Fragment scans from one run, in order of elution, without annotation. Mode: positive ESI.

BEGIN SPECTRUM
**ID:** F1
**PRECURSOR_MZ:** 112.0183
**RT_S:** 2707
ProductMz  RA
88.0048    54
88.9530    44
89.0026    447
97.0101    87
98.0078    999
107.0131   237
END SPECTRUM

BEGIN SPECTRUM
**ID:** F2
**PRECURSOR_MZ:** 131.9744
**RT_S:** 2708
ProductMz  RA
62.9300    197
78.9998    46
88.0049    533
89.0025    185
97.0100    999
98.0077    337
106.0152   156
107.0129   60
115.9644   209
116.9723   75
117.9598   58
121.9663   241
END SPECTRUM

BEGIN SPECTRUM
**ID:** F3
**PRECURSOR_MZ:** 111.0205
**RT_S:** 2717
ProductMz  RA
87.0047    45
88.0048    447
97.0100    999
106.0152   190
111.0207   55
END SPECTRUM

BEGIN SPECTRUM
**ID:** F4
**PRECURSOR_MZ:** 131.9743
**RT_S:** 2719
ProductMz  RA
62.9300    159
88.0049    514
89.0025    166
90.9039    58
97.0101    999
98.0078    342
106.0152   206
107.0130   52
115.9644   219
116.9725   51
117.9598   53
121.9663   225
END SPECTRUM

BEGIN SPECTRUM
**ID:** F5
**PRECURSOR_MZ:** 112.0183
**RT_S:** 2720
ProductMz  RA
70.9426    42
89.0026    472
97.0102    46
98.0078    999
107.0130   215
END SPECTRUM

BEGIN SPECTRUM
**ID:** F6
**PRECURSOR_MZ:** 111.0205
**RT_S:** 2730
ProductMz  RA
87.0047    46
88.0049    500
97.0100    999
106.0152   173
111.0210   50
END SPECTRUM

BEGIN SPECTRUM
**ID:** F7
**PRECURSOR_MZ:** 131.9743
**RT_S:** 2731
ProductMz  RA
62.9300    177
78.9997    40
88.0049    520
89.0025    135
90.9037    48
97.0101    999
98.0077    326
100.0145   48
106.0152   143
107.0131   56
115.9643   201
117.9598   65
121.9665   196
END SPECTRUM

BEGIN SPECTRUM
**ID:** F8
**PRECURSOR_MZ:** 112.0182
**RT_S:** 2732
ProductMz  RA
88.9529    47
89.0026    464
97.0099    50
98.0078    999
106.9637   41
107.0131   189
END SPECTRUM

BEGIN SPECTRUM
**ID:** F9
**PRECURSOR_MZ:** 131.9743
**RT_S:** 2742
ProductMz  RA
62.9300    146
78.9996    50
88.0049    484
89.0026    135
90.9040    41
97.0101    999
98.0078    283
100.0148   66
106.0153   186
107.0131   48
115.9644   168
116.9724   65
117.9600   49
121.9665   196
END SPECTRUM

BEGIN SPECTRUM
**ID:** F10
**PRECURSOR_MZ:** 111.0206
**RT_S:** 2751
ProductMz  RA
87.0047    49
88.0048    498
97.0100    999
106.0152   192
111.0209   49
END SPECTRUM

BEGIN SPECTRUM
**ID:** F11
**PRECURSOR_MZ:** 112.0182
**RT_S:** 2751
ProductMz  RA
70.9426    68
88.0048    40
88.9531    41
89.0025    517
97.0101    74
98.0077    999
107.0129   217
END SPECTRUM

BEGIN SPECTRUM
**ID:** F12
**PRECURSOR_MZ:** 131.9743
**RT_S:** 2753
ProductMz  RA
62.9300    175
78.9997    48
88.0049    360
89.0027    95
97.0101    999
98.0077    269
100.0145   43
106.0152   182
107.0128   45
115.9644   220
116.9723   64
117.9601   64
121.9665   238
END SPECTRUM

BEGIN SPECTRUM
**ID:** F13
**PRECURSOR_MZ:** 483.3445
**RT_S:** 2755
ProductMz  RA
171.0054   125
195.1357   192
329.1713   158
343.1506   132
414.6983   116
483.3499   999
END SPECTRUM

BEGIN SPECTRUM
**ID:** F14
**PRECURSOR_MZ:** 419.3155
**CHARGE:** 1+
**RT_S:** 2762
ProductMz  RA
57.0709    616
71.0864    999
85.1020    437
149.0235   992
167.0356   52
END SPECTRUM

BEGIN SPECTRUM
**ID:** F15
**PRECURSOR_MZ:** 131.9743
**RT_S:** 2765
ProductMz  RA
62.9300    235
88.0049    511
89.0027    124
90.9039    42
92.0129    44
97.0101    999
98.0076    210
106.0154   130
107.0132   64
115.9646   142
117.9597   45
121.9665   270
END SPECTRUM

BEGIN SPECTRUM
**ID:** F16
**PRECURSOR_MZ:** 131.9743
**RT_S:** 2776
ProductMz  RA
60.0452    42
62.9299    217
86.0971    57
88.0049    468
89.0026    176
90.9039    40
97.0100    999
98.0077    289
100.0146   63
106.0152   191
107.0131   49
115.9643   192
117.9602   71
121.9665   260
END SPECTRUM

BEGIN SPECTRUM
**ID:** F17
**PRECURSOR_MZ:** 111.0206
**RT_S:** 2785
ProductMz  RA
87.0047    53
88.0049    558
97.0101    999
106.0152   192
111.0209   51
END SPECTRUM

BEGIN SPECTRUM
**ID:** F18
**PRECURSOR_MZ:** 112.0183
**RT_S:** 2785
ProductMz  RA
88.9531    46
89.0025    408
97.0099    68
98.0078    999
107.0128   174
END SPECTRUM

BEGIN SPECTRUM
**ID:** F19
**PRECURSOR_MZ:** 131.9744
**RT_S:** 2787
ProductMz  RA
62.9300    235
86.0972    49
88.0049    504
89.0027    91
97.0101    999
98.0079    392
106.0153   189
107.0131   49
115.9646   231
116.9725   60
117.9602   53
121.9664   305
END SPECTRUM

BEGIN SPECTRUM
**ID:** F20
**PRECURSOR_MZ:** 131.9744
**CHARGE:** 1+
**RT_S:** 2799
ProductMz  RA
60.0453    44
62.9300    345
78.9995    58
86.0972    49
88.0049    542
89.0027    138
90.9045    40
92.0111    43
97.0101    999
98.0077    275
100.0145   45
106.0153   245
107.0129   47
115.9644   196
116.9726   46
117.9598   46
121.9664   395
END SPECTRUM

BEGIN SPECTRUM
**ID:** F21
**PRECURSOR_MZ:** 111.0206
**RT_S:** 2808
ProductMz  RA
87.0048    66
88.0048    534
97.0100    999
106.0152   191
111.0210   63
END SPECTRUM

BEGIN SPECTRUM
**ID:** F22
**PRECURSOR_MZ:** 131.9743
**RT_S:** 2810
ProductMz  RA
62.9300    239
88.0049    485
89.0025    130
97.0100    999
98.0077    281
106.0152   171
115.9644   179
117.9597   59
121.9664   380
END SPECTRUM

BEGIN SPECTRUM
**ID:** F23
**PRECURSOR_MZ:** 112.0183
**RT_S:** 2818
ProductMz  RA
70.9428    43
88.0050    43
89.0026    336
97.0100    85
98.0078    999
107.0130   202
END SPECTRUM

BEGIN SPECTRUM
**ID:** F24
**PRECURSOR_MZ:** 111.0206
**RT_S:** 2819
ProductMz  RA
87.0048    46
88.0049    412
97.0101    999
106.0152   151
111.0212   49
END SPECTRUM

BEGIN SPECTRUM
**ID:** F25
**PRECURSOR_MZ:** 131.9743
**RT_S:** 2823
ProductMz  RA
62.9300    413
86.0970    66
88.0049    503
89.0026    126
97.0100    999
98.0076    245
106.0152   179
107.0129   60
115.9640   192
116.9722   50
117.9596   51
121.9663   538
END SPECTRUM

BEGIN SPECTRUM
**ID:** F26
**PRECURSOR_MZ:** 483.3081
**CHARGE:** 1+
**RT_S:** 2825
ProductMz  RA
57.0705    29
65.9051    24
66.9166    32
89.8595    31
92.0118    41
155.1432   74
329.1386   36
329.1718   205
343.1497   35
344.9660   32
483.3069   999
END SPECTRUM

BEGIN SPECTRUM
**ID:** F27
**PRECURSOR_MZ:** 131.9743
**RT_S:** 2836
ProductMz  RA
60.0454    59
62.9301    270
78.9996    55
88.0049    494
89.0026    134
97.0101    999
98.0077    200
100.0147   57
106.0152   254
107.0132   92
115.9644   240
116.9725   63
117.9598   76
121.9664   388
END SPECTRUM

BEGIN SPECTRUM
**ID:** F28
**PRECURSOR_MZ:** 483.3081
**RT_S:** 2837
ProductMz  RA
170.8142   62
171.0064   61
285.0963   66
329.1723   260
483.3050   999
END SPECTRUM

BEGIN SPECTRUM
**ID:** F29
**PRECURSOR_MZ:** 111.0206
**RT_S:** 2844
ProductMz  RA
78.9951    51
87.0048    84
88.0048    460
97.0101    999
106.0153   127
111.0210   73
END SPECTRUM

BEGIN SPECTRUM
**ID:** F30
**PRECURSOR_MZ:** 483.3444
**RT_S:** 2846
ProductMz  RA
75.9266    91
85.0655    106
92.8868    95
113.8792   94
155.1428   162
329.1723   672
386.3566   97
417.1420   96
483.3497   999
END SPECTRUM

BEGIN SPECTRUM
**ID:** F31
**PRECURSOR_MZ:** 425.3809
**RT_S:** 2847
ProductMz  RA
57.0709    374
71.0864    218
78.9677    90
79.0218    224
81.0010    110
95.0166    278
96.9958    286
108.9780   122
136.9725   999
137.0621   85
137.9740   180
182.9781   791
183.9813   283
295.2446   99
313.2571   145
331.2654   110
407.3695   111
425.3766   94
END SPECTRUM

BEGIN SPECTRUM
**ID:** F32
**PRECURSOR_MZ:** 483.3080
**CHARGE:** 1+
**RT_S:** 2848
ProductMz  RA
70.0409    51
92.0127    89
155.1433   105
170.8735   63
226.1168   65
329.1720   348
373.3340   62
483.3049   999
END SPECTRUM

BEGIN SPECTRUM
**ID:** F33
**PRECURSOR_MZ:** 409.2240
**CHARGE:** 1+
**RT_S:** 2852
ProductMz  RA
57.0709    202
71.0864    215
78.9680    58
80.9636    185
108.9585   59
110.9737   149
136.9728   207
137.9756   55
138.9683   999
166.9635   42
182.9777   133
183.9808   66
184.9734   609
END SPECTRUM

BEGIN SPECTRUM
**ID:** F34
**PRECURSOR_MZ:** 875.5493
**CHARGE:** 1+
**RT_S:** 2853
ProductMz  RA
317.0851   160
429.2103   999
469.3291   447
END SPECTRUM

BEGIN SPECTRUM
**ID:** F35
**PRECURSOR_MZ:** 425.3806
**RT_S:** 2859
ProductMz  RA
57.0708    350
71.0864    341
78.9678    147
79.0218    141
81.0009    80
95.0165    243
96.9958    249
106.9625   73
108.9781   150
133.0683   75
136.9727   999
137.9746   110
164.9681   75
182.9781   922
183.9808   268
295.2447   94
296.1054   74
425.3791   130
END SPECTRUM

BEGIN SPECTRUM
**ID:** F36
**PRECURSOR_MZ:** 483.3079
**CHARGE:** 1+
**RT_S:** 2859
ProductMz  RA
56.9886    248
71.0501    235
329.1716   999
373.8749   255
END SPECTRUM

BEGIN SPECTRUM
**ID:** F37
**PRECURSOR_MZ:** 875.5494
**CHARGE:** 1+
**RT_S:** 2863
ProductMz  RA
317.0850   176
429.2104   999
469.3290   483
END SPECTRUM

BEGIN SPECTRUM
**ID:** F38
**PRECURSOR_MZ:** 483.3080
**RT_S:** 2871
ProductMz  RA
53.9452    55
70.0997    57
74.0867    63
75.9246    110
92.0101    120
128.8653   66
155.1429   79
266.8251   69
329.1722   273
343.1515   98
358.3205   67
483.3035   999
END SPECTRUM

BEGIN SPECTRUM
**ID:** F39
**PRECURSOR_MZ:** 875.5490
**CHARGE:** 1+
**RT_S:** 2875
ProductMz  RA
75.9265    42
317.0858   162
429.2101   999
469.3285   547
END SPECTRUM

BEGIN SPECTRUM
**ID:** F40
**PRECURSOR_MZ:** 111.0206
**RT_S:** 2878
ProductMz  RA
78.9949    47
87.0046    41
88.0049    413
97.0101    999
106.0153   179
111.0207   82
END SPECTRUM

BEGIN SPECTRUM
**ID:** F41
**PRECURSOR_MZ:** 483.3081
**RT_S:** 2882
ProductMz  RA
85.0653    129
92.0116    181
155.1432   239
194.8597   114
253.7902   118
267.8753   116
329.1723   365
374.9525   116
483.3027   999
END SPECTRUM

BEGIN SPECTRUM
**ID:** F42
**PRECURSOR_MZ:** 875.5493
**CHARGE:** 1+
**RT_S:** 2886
ProductMz  RA
97.8706    44
102.0182   45
136.9853   44
210.0708   42
317.0851   162
429.2104   999
469.3277   512
620.7698   40
683.0174   51
832.7828   44
833.6155   53
END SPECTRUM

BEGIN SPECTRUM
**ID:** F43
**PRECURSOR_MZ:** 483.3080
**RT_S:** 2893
ProductMz  RA
75.9455    151
79.0480    114
92.0126    159
247.9392   138
290.1421   136
329.1728   297
336.0927   165
336.2652   168
483.3034   999
END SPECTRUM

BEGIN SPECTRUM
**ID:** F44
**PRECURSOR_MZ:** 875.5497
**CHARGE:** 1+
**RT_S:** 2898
ProductMz  RA
73.9865    50
74.9415    41
139.9373   54
317.0859   228
429.2091   999
450.5350   49
469.3289   508
519.9307   56
587.5914   53
637.4044   56
744.7596   53
END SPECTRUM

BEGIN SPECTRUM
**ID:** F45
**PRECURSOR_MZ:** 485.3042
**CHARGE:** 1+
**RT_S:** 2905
ProductMz  RA
58.0661    999
69.0817    293
92.0116    599
128.0337   353
258.8504   394
302.0814   394
329.1725   430
END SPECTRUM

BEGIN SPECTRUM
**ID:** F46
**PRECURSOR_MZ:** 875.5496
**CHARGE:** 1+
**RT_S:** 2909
ProductMz  RA
147.8799   42
317.0846   118
429.2099   999
469.3289   497
539.5937   55
580.4131   57
683.5345   92
780.7647   55
END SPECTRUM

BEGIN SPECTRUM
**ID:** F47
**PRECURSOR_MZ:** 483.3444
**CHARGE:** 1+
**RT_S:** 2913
ProductMz  RA
50.9093    31
92.0133    59
174.9838   45
256.2962   46
309.8761   43
329.1725   186
483.3432   999
END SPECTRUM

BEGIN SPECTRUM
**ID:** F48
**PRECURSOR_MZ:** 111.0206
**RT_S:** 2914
ProductMz  RA
87.0049    74
88.0048    504
97.0101    999
106.0154   225
111.0211   79
END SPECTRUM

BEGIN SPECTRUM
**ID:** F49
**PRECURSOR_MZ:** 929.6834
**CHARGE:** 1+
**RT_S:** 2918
ProductMz  RA
65.0512    65
92.0107    121
94.8550    56
114.8419   63
177.0507   75
214.0324   58
331.7698   78
433.1263   70
469.3296   974
483.3474   999
502.4008   71
684.0880   67
END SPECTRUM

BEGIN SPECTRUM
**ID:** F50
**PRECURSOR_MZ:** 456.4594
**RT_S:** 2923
ProductMz  RA
57.0709    475
71.0864    418
79.0219    113
93.0371    56
95.0166    63
105.0006   90
138.9342   865
156.9447   47
168.9447   918
177.1305   78
196.9398   56
214.9502   999
327.0766   90
456.4604   201
END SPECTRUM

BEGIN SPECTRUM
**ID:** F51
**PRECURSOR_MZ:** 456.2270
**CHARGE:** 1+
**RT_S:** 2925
ProductMz  RA
57.0709    229
71.0864    303
79.0217    50
95.0165    42
105.0009   64
138.9341   621
168.9446   725
177.1309   57
214.9501   999
327.0754   86
END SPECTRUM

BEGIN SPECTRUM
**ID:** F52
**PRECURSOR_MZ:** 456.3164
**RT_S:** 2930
ProductMz  RA
57.0709    454
71.0864    406
79.0218    167
92.0130    71
93.0375    81
95.0168    93
105.0011   132
133.0680   51
138.9341   812
168.9447   906
177.1311   145
214.9500   999
299.2784   47
317.2836   57
327.0762   108
456.3211   229
END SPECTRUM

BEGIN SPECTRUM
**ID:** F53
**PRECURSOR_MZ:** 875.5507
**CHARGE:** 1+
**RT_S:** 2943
ProductMz  RA
181.0512   50
228.1828   56
317.0858   143
350.8223   62
427.2811   94
429.2109   999
469.3266   320
471.3377   78
635.0342   61
663.2922   62
683.4909   78
END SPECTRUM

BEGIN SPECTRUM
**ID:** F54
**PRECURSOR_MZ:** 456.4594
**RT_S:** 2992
ProductMz  RA
57.0709    447
61.0115    81
75.9277    66
79.0218    220
81.0014    81
93.0377    108
95.0168    156
107.8793   72
119.0338   69
120.1390   69
122.9744   62
168.9447   118
177.1309   260
204.0898   77
214.9499   152
362.3796   71
381.9115   80
456.4599   999
END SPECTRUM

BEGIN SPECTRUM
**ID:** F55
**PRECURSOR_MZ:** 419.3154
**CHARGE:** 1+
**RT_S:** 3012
ProductMz  RA
57.0709    529
71.0864    999
85.1020    375
149.0235   867
167.0339   66
293.1740   58
END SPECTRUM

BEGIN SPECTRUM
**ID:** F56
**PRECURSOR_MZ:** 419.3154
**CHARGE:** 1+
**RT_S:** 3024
ProductMz  RA
57.0709    618
71.0864    991
85.1019    468
149.0235   999
167.0342   43
END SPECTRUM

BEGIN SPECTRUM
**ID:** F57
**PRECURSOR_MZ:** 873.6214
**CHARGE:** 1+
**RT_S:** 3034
ProductMz  RA
88.0582    46
92.0087    73
92.0136    85
170.8831   63
333.8898   61
426.1980   56
427.2822   774
441.2978   313
452.1330   59
455.3171   310
469.3295   999
694.7976   55
END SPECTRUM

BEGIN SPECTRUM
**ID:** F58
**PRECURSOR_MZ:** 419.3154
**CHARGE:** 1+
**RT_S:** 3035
ProductMz  RA
57.0709    584
71.0864    999
85.1019    461
149.0235   882
167.0337   41
END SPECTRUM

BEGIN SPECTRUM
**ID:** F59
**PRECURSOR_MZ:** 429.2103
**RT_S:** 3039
ProductMz  RA
58.9749    64
75.9630    90
92.0121    161
119.1215   67
184.1566   68
314.3125   81
315.7732   76
317.0849   145
341.2570   80
429.2104   999
END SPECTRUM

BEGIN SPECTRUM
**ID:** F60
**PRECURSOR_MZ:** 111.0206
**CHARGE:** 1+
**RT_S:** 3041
ProductMz  RA
78.9953    50
87.0048    74
88.0049    399
97.0101    999
106.0153   117
111.0212   87
END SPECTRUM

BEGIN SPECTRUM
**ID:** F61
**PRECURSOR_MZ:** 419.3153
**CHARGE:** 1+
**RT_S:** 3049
ProductMz  RA
57.0709    608
71.0864    999
85.1019    554
127.1484   48
149.0234   703
END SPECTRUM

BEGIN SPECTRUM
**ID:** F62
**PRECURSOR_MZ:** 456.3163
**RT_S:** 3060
ProductMz  RA
57.0709    999
75.9257    143
77.0059    133
79.0218    707
81.0010    243
93.0374    240
95.0165    514
170.8791   161
177.1306   507
181.9720   112
256.9138   132
317.2876   154
456.3176   634
END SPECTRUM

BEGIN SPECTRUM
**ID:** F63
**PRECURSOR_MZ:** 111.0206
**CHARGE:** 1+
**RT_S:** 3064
ProductMz  RA
78.9951    48
88.0049    504
97.0101    999
106.0152   175
111.0212   78
END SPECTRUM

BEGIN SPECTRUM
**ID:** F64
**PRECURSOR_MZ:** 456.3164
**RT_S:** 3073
ProductMz  RA
57.0709    999
79.0216    718
81.0010    215
93.0376    150
95.0164    672
115.1357   117
117.0736   333
137.0625   165
177.1310   529
288.8098   134
299.2770   203
317.2864   352
364.0591   147
438.4503   251
456.3175   914
END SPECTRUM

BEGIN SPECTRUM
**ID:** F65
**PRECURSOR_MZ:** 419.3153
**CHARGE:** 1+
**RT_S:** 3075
ProductMz  RA
57.0709    590
71.0864    999
85.1019    543
149.0234   961
END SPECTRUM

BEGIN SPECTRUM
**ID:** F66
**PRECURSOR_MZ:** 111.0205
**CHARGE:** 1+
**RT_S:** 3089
ProductMz  RA
78.9951    50
87.0046    42
88.0049    441
97.0101    999
106.0152   245
111.0208   46
END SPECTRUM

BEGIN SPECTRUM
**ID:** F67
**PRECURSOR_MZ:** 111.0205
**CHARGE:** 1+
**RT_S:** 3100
ProductMz  RA
88.0049    537
97.0101    999
106.0152   185
111.0212   47
END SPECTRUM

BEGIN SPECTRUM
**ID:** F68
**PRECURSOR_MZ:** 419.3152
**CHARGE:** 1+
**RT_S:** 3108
ProductMz  RA
57.0709    439
71.0864    738
85.1019    398
149.0234   999
END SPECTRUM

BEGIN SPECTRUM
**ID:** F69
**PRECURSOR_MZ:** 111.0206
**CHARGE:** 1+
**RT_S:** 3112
ProductMz  RA
88.0049    388
97.0101    999
106.0153   171
111.0212   55
END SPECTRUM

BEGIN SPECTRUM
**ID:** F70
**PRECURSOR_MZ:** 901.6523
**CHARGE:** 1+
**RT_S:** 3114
ProductMz  RA
88.9624    41
92.0090    91
92.0142    55
273.3195   41
329.1728   48
441.2965   170
455.3131   999
469.2675   70
469.3287   915
483.3446   251
490.4022   45
END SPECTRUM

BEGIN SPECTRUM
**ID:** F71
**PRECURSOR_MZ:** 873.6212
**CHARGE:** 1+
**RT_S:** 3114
ProductMz  RA
75.0614    50
86.0285    56
86.9358    44
170.8792   60
185.8086   56
345.7624   55
348.7462   62
351.0464   56
351.1735   50
427.2818   272
441.2978   720
455.3128   999
469.3296   287
END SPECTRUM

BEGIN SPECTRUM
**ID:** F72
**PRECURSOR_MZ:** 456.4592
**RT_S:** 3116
ProductMz  RA
51.9896    69
57.0708    697
79.0217    352
93.0372    243
95.0163    420
117.0737   114
121.0687   90
135.0838   160
135.0938   82
177.1310   475
223.8384   95
268.8498   91
307.8019   86
317.2867   114
320.0696   86
401.3836   101
438.4506   133
456.4585   999
END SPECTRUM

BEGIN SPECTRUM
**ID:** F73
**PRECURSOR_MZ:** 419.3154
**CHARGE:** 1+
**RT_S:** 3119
ProductMz  RA
57.0709    429
71.0864    738
85.1019    392
149.0234   999
END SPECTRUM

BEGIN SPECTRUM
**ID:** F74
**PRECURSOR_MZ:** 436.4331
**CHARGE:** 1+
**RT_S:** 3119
ProductMz  RA
57.0709    504
71.0864    582
77.0425    244
79.0218    296
85.1019    387
91.0581    267
93.0373    668
95.0165    510
97.1021    90
103.0578   95
105.0738   115
117.0734   450
131.0892   113
135.0840   151
301.2921   177
357.3546   999
413.4150   110
436.4323   169
END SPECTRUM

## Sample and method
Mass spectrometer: Q Exactive
Sample: run type: blank; method: iterative inclusion list acquisition
Dataset: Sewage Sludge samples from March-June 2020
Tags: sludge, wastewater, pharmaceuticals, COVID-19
